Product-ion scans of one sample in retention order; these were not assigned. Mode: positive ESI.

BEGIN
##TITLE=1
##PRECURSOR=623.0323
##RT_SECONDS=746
m/z Height
540.0051 999
623.0320 983
477.9878 375
558.0169 334
475.9932 226
393.9697 198
455.9874 172
413.9762 151
415.9708 126
331.9509 117
541.0081 102
351.9586 69
289.9421 67
457.9807 51
291.9362 46
373.9604 44
478.9916 43
329.9564 43
287.9451 42
353.9558 41
END

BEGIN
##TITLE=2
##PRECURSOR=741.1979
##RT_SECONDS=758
m/z Height
299.0602 999
167.0521 553
359.0266 509
239.0936 477
225.0421 360
300.0611 270
415.0367 215
344.9783 177
360.0314 172
281.0482 165
149.0424 159
301.0572 155
240.0921 109
355.0698 109
168.0552 108
285.0068 89
622.0341 72
223.0583 71
429.0874 70
416.0397 65
345.9750 61
282.0472 57
227.0382 57
343.0199 56
361.0256 55
417.0315 50
346.9733 49
362.0286 46
343.9924 44
END

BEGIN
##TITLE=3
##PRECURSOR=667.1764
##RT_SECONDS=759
m/z Height
622.0302 999
359.0275 355
225.0406 147
167.0513 140
623.0324 119
360.0266 114
355.0668 88
239.0918 85
285.0081 77
540.0113 76
429.0904 47
341.0149 41
END

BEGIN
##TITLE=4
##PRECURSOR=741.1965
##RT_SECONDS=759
m/z Height
299.0586 999
167.0536 496
239.0932 439
359.0237 389
301.0571 250
225.0421 216
300.0627 214
415.0378 182
355.0693 178
360.0236 174
149.0432 157
622.0271 143
344.9724 130
281.0504 122
168.0515 105
147.0620 93
416.0343 92
357.0688 69
503.1053 68
361.0234 68
223.0577 63
169.0479 59
285.0091 58
266.9979 57
240.0932 56
429.0870 54
226.0442 52
304.0199 46
705.9875 46
302.0584 45
341.0196 43
282.0544 42
327.9621 41
END

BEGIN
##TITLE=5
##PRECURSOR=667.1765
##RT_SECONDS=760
m/z Height
622.0289 999
359.0272 403
623.0309 170
239.0945 151
225.0422 145
167.0512 123
540.0056 100
360.0260 92
285.0093 84
341.0138 83
355.0680 72
361.0271 66
299.0636 65
429.0919 63
240.0917 62
149.0409 58
477.9814 42
END

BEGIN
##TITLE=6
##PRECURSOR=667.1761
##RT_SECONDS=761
m/z Height
622.0291 999
359.0270 436
167.0526 212
225.0394 186
623.0330 169
360.0258 167
239.0935 156
355.0675 129
299.0609 119
429.0882 86
540.0039 83
285.0098 69
418.9978 54
341.0162 51
149.0414 49
286.0102 44
147.0620 43
356.0730 42
END

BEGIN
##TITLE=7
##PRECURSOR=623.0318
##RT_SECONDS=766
m/z Height
540.0056 999
623.0319 982
477.9880 378
558.0167 368
393.9697 234
475.9912 232
455.9870 192
413.9766 143
415.9721 143
541.0103 132
331.9526 128
351.9580 88
289.9422 76
457.9814 67
353.9538 60
373.9630 48
333.9479 43
329.9583 43
291.9379 41
END

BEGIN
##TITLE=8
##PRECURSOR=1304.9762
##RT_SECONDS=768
m/z Height
701.9629 999
703.9591 434
702.9618 198
1304.9926 166
683.9424 144
622.0167 130
704.9722 123
713.9454 89
714.9543 82
711.9616 78
685.9556 73
684.9686 69
724.9695 68
703.9029 62
725.9617 60
726.9619 60
602.0187 56
712.9509 50
790.1096 46
1158.3767 46
467.1524 46
938.5356 46
338.9685 43
428.9872 42
739.9703 40
END

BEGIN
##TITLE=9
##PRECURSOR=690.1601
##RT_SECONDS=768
m/z Height
690.1595 999
602.0206 900
361.0271 647
540.0085 506
239.0906 433
241.0921 415
240.0944 384
648.9932 288
362.0222 286
431.0830 280
357.0692 233
649.9860 230
519.9993 229
582.0116 224
455.9877 219
360.0294 213
432.0832 202
356.0678 196
359.0268 196
358.0624 194
622.0355 193
225.0397 186
167.0522 178
603.0225 178
433.0839 173
343.0073 161
363.0283 154
287.0053 152
359.0632 150
227.0349 149
300.0615 141
299.0591 132
477.9968 128
149.0428 127
402.9818 114
477.0049 112
END

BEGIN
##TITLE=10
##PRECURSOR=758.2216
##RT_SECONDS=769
m/z Height
299.0599 999
359.0265 527
167.0529 442
239.0920 414
355.0692 281
225.0416 258
300.0610 245
415.0349 217
301.0579 154
360.0271 149
429.0881 139
344.9757 132
361.0234 120
281.0488 113
503.1102 108
356.0690 99
285.0065 91
221.0824 89
240.0938 83
416.0360 76
226.0413 76
357.0671 71
417.0323 69
149.0413 66
430.0894 63
241.0898 62
431.0853 54
504.1101 52
505.1048 48
168.0540 45
341.0203 41
373.0795 40
END

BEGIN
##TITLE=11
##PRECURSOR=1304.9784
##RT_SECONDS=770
m/z Height
701.9647 999
703.9554 608
683.9554 274
622.0275 212
1304.9668 200
685.9579 133
702.9601 107
711.9528 104
623.0320 83
684.9680 67
713.9745 64
1196.3359 57
332.1620 54
561.2662 52
724.9836 51
851.7598 51
244.0839 50
998.9296 46
622.8154 45
1009.9080 44
704.9705 42
1287.9797 42
548.0660 41
705.9828 41
END

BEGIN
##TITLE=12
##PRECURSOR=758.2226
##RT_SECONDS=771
m/z Height
299.0595 999
359.0276 521
239.0940 430
167.0531 374
355.0681 309
300.0607 284
415.0355 279
225.0406 261
429.0870 184
360.0268 166
301.0568 144
281.0501 144
503.1046 116
344.9755 113
361.0263 110
221.0822 97
149.0426 87
356.0691 81
416.0374 81
285.0071 79
430.0860 79
341.0166 68
417.0352 68
240.0941 65
504.1084 55
168.0514 53
345.9754 48
373.0751 48
223.0634 43
END

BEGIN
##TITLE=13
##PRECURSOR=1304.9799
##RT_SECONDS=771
m/z Height
701.9602 999
703.9604 344
1304.9832 231
622.0327 214
711.9632 109
702.9715 105
683.9513 94
886.8740 63
685.9410 56
902.5702 54
726.9824 46
948.2097 43
1113.4382 43
878.8104 41
END

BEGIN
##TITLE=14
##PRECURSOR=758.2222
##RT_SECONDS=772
m/z Height
299.0603 999
359.0269 656
239.0931 441
167.0531 356
225.0408 306
415.0362 273
355.0706 225
300.0603 200
360.0272 170
429.0886 154
301.0559 136
503.1048 130
149.0422 109
344.9757 108
416.0350 103
281.0488 101
430.0872 97
361.0249 93
240.0907 91
356.0700 90
285.0116 75
341.0177 66
226.0416 63
241.0889 61
418.9960 59
504.1048 56
417.0329 47
505.1049 44
147.0635 43
295.1012 42
END

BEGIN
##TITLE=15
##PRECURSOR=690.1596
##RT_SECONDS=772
m/z Height
602.0216 999
690.1621 672
540.0027 573
360.0244 511
361.0257 499
167.0526 388
359.0294 381
432.0874 346
239.0933 313
477.9953 303
362.0326 301
241.0916 276
299.0581 270
431.0829 257
520.0040 239
240.0922 229
363.0193 218
356.0693 214
358.0666 212
357.0677 172
582.0178 170
419.9937 165
675.9414 155
227.0367 155
149.0418 141
603.0192 136
226.0429 132
420.9965 132
225.0463 125
457.9967 121
430.0882 118
649.9705 111
395.9699 110
455.9889 108
475.9893 105
342.0158 104
END

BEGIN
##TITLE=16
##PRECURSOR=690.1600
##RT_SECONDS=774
m/z Height
690.1608 999
540.0046 994
602.0228 959
360.0276 460
167.0529 420
359.0244 410
239.0906 394
362.0238 393
361.0267 334
299.0598 300
225.0384 288
477.9861 262
226.0435 257
357.0666 254
241.0958 240
227.0435 226
168.0560 209
300.0614 207
432.0922 205
519.9965 200
355.0716 184
301.0548 175
242.0917 172
240.0907 169
603.0331 169
358.0647 168
228.0364 166
435.9787 158
281.0528 154
582.0198 154
638.9882 154
363.0204 150
222.0840 148
305.0118 140
431.0880 138
622.0281 137
END

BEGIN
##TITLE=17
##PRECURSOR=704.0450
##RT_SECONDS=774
m/z Height
644.0060 999
622.0269 153
645.0202 145
605.3491 85
248.2532 69
473.2609 69
646.0297 69
602.0252 64
618.8192 63
637.5305 63
335.1985 62
534.1892 62
560.7516 62
393.9302 61
342.0097 60
446.1147 60
468.4489 58
578.8736 57
281.0404 56
402.8387 54
678.9841 54
549.9383 50
623.0538 50
493.8935 49
581.9916 49
END

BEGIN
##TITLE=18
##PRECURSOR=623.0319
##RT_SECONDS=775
m/z Height
540.0057 999
623.0321 905
477.9881 408
558.0161 333
475.9933 228
455.9878 204
393.9693 198
415.9714 142
413.9758 139
331.9525 113
541.0074 104
351.9591 98
289.9421 64
457.9842 61
353.9540 48
287.9462 47
269.9362 43
478.9864 42
290.9252 42
291.9354 41
END

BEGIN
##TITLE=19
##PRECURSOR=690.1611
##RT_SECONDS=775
m/z Height
690.1641 999
602.0249 868
540.0059 703
361.0236 606
432.0846 299
241.0896 292
225.0384 286
362.0257 259
360.0305 250
357.0685 228
359.0262 213
167.0527 201
359.0656 199
477.9890 194
358.0640 186
356.0668 185
519.9993 185
622.0241 183
648.9971 168
226.0439 168
227.0397 157
301.0603 145
240.0902 139
430.0886 132
431.0786 132
582.0095 127
300.0610 126
169.0497 121
603.0433 118
299.0641 113
673.9547 112
363.0269 111
541.0025 107
239.0925 106
345.9933 106
415.9737 104
END

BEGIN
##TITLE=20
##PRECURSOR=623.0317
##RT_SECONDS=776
m/z Height
540.0057 999
623.0323 921
477.9890 383
558.0159 357
475.9938 226
455.9856 212
393.9695 202
413.9754 146
415.9725 126
331.9515 114
541.0067 104
351.9595 85
289.9421 72
457.9823 65
395.9644 63
353.9539 52
269.9345 47
478.9869 44
333.9496 43
287.9459 42
373.9615 42
329.9550 41
291.9371 40
END

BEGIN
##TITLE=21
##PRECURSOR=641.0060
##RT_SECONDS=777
m/z Height
602.0170 999
237.0744 405
540.0057 364
531.1910 316
603.0125 301
567.4899 293
622.0132 293
258.9861 241
316.8986 238
599.2914 230
258.0053 223
125.9862 219
500.7747 219
455.9802 204
141.0199 200
END

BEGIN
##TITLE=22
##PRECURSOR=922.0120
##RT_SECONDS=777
m/z Height
922.0105 999
622.0309 353
301.1371 82
485.8412 69
805.1388 63
497.8909 62
810.2751 57
623.0288 56
179.0501 55
235.0381 55
693.7296 55
284.9969 52
160.9581 48
740.9504 45
506.3023 44
295.9081 44
END

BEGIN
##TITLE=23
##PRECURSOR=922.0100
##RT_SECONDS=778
m/z Height
922.0173 999
622.0289 314
780.1915 70
704.3188 66
565.4435 63
147.1144 61
258.0028 57
514.0989 57
723.9315 54
728.9379 54
640.7040 50
351.1337 49
298.9235 48
478.6839 48
511.1365 48
178.9992 47
739.9722 47
END

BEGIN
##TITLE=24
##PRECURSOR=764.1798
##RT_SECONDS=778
m/z Height
299.0591 999
764.1796 715
301.0570 711
677.9678 456
167.0513 433
695.9680 421
361.0261 385
721.9531 370
360.0251 361
300.0630 359
739.9601 316
359.0271 305
225.0403 299
241.0903 281
239.0926 279
602.0215 278
302.0593 244
417.0355 237
240.0954 236
355.0653 195
227.0372 166
281.0484 162
356.0675 156
693.9718 155
362.0239 145
418.0341 145
344.9750 143
722.9546 141
540.0052 139
357.0704 136
622.0236 136
505.1055 133
346.9695 131
705.9859 124
416.0409 122
149.0444 112
END

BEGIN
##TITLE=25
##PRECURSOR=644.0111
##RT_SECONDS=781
m/z Height
644.0101 999
237.0732 112
582.0181 106
603.0171 102
602.0180 93
400.8562 75
415.9674 75
216.9744 72
312.1032 64
267.9390 63
449.8774 59
346.9091 55
314.8913 54
350.9523 54
462.3555 54
422.8079 53
365.8146 51
405.7806 51
508.9947 51
END

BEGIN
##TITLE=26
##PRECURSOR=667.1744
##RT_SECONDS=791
m/z Height
622.0312 999
359.0273 539
167.0527 355
239.0925 267
623.0296 205
225.0417 176
360.0276 175
285.0077 174
355.0682 162
299.0602 125
361.0225 101
341.0100 82
540.0006 78
429.0909 68
149.0407 65
240.0960 58
303.0190 51
418.9936 40
END

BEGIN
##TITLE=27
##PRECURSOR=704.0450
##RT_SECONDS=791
m/z Height
644.0118 999
645.0295 155
602.0235 87
223.0666 78
622.0489 77
359.2413 72
237.0826 68
681.2123 65
639.4695 61
362.0313 59
239.0986 57
415.0223 57
423.8162 55
337.1938 52
372.9679 51
END

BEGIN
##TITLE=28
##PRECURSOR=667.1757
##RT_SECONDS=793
m/z Height
622.0299 999
359.0273 610
167.0528 243
225.0407 221
623.0305 193
360.0273 180
361.0262 172
239.0942 163
355.0699 161
429.0876 108
285.0099 107
299.0607 90
540.0153 78
226.0423 73
356.0733 66
286.0108 57
240.0933 56
477.9980 55
342.0130 53
149.0426 53
418.9950 49
357.0723 48
341.0157 47
241.0888 41
END

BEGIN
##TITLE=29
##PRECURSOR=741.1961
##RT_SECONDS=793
m/z Height
299.0588 999
167.0537 558
359.0284 482
239.0925 304
415.0334 251
344.9754 213
225.0404 193
355.0688 185
149.0399 166
301.0559 165
360.0266 157
300.0600 137
622.0345 137
226.0404 131
281.0490 122
285.0119 121
282.0475 110
241.0979 109
361.0251 109
168.0503 78
416.0397 77
417.0397 75
190.0710 69
240.1045 66
345.9700 63
341.0178 59
303.0233 58
343.0021 57
357.0659 57
430.0910 57
644.0035 54
356.0616 53
237.0276 51
266.0711 49
503.1052 49
147.0600 44
END

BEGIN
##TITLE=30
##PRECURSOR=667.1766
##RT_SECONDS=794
m/z Height
622.0298 999
359.0273 614
360.0308 275
167.0535 247
239.0927 173
225.0404 159
299.0607 137
361.0257 128
623.0342 105
285.0065 104
355.0710 97
429.0882 57
540.0127 56
227.0361 54
168.0511 52
343.0091 47
300.0632 44
341.0147 44
240.0978 43
241.0890 42
286.0048 42
END

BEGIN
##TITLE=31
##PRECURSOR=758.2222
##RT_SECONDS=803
m/z Height
299.0601 999
359.0279 552
239.0929 438
167.0520 389
415.0350 298
355.0690 292
225.0415 262
300.0602 212
281.0497 155
344.9772 152
429.0863 138
360.0272 135
301.0568 127
285.0079 108
241.0902 87
223.0621 85
416.0375 85
356.0683 78
149.0426 72
221.0827 72
361.0246 71
240.1013 70
168.0513 67
503.1016 64
341.0155 56
226.0421 55
357.0665 53
430.0940 45
418.9952 41
END

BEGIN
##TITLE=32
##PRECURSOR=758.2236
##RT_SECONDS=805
m/z Height
299.0594 999
359.0274 612
239.0930 562
167.0536 475
415.0365 389
225.0399 271
300.0596 263
355.0686 225
281.0488 201
301.0562 196
429.0852 191
285.0074 176
360.0250 161
240.0935 118
149.0429 115
361.0226 114
503.1067 113
344.9754 109
416.0393 102
431.0843 99
357.0647 91
226.0405 90
356.0693 89
168.0512 75
417.0355 73
430.0871 73
221.0816 70
241.0869 63
341.0146 59
223.0630 55
207.0280 49
END

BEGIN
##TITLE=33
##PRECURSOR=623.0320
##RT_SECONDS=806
m/z Height
540.0062 999
623.0312 917
477.9890 409
558.0163 351
475.9926 239
393.9689 218
455.9858 190
413.9758 162
415.9705 141
331.9518 117
541.0074 112
351.9577 92
289.9399 79
457.9815 70
478.9861 53
395.9663 48
290.9261 45
559.0182 45
269.9345 43
291.9360 43
353.9539 41
373.9612 40
287.9449 40
END

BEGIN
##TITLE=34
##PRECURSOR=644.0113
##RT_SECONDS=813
m/z Height
644.0119 999
602.0139 102
420.8258 61
127.9826 57
445.1096 55
440.9447 54
380.9215 50
583.0327 50
220.0518 48
415.8015 45
563.9435 45
END

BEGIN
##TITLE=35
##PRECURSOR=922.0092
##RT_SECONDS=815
m/z Height
922.0107 999
622.0378 75
421.0386 63
766.6959 57
558.7452 57
454.9196 56
492.0144 55
266.0285 53
437.0244 53
359.0206 52
518.0124 52
602.0148 51
END

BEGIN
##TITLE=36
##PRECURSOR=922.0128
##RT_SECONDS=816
m/z Height
922.0103 999
301.1423 140
622.0109 71
241.0957 67
345.0765 54
677.9828 50
257.1130 47
336.2317 47
174.0217 46
455.0002 46
END

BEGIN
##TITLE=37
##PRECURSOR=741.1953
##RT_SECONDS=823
m/z Height
299.0614 999
167.0517 572
239.0936 427
359.0278 402
225.0407 244
344.9746 224
415.0381 164
281.0484 154
301.0593 140
300.0611 133
361.0250 127
360.0286 123
149.0422 120
622.0319 108
355.0694 104
416.0453 88
168.0514 85
221.0841 83
285.0063 78
345.9738 74
342.9942 71
429.0887 69
417.0315 62
240.0959 53
223.0681 48
241.0935 46
326.9628 45
341.0247 43
147.0586 41
END

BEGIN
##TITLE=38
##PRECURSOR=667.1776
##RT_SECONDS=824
m/z Height
622.0305 999
359.0273 520
167.0527 340
285.0087 203
239.0899 161
225.0393 140
360.0280 128
341.0200 101
361.0289 100
355.0648 94
299.0595 90
429.0913 76
149.0435 66
540.0039 65
623.0272 52
226.0377 47
223.0588 43
303.0145 43
END

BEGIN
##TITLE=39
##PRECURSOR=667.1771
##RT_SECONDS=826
m/z Height
622.0323 999
359.0320 509
167.0535 223
239.0954 202
299.0590 199
360.0300 160
361.0288 149
225.0386 141
623.0262 101
558.0234 100
418.9967 97
285.0122 96
355.0679 96
540.0006 86
240.0960 84
356.0704 84
429.0865 84
341.0131 81
455.9934 75
226.0408 67
149.0461 60
227.0252 49
281.0513 48
221.0783 45
475.9916 43
303.0207 42
343.0008 42
END

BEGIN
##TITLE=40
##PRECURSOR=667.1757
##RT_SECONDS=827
m/z Height
622.0291 999
359.0286 377
239.0931 170
225.0412 135
623.0330 107
360.0298 101
355.0700 95
167.0509 71
285.0086 60
299.0582 56
361.0217 55
558.0138 50
341.0137 41
END

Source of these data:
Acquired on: maXis
Study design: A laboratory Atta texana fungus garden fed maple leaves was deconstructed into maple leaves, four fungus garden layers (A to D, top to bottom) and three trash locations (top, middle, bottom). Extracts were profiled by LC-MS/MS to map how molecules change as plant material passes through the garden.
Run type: blank
Method: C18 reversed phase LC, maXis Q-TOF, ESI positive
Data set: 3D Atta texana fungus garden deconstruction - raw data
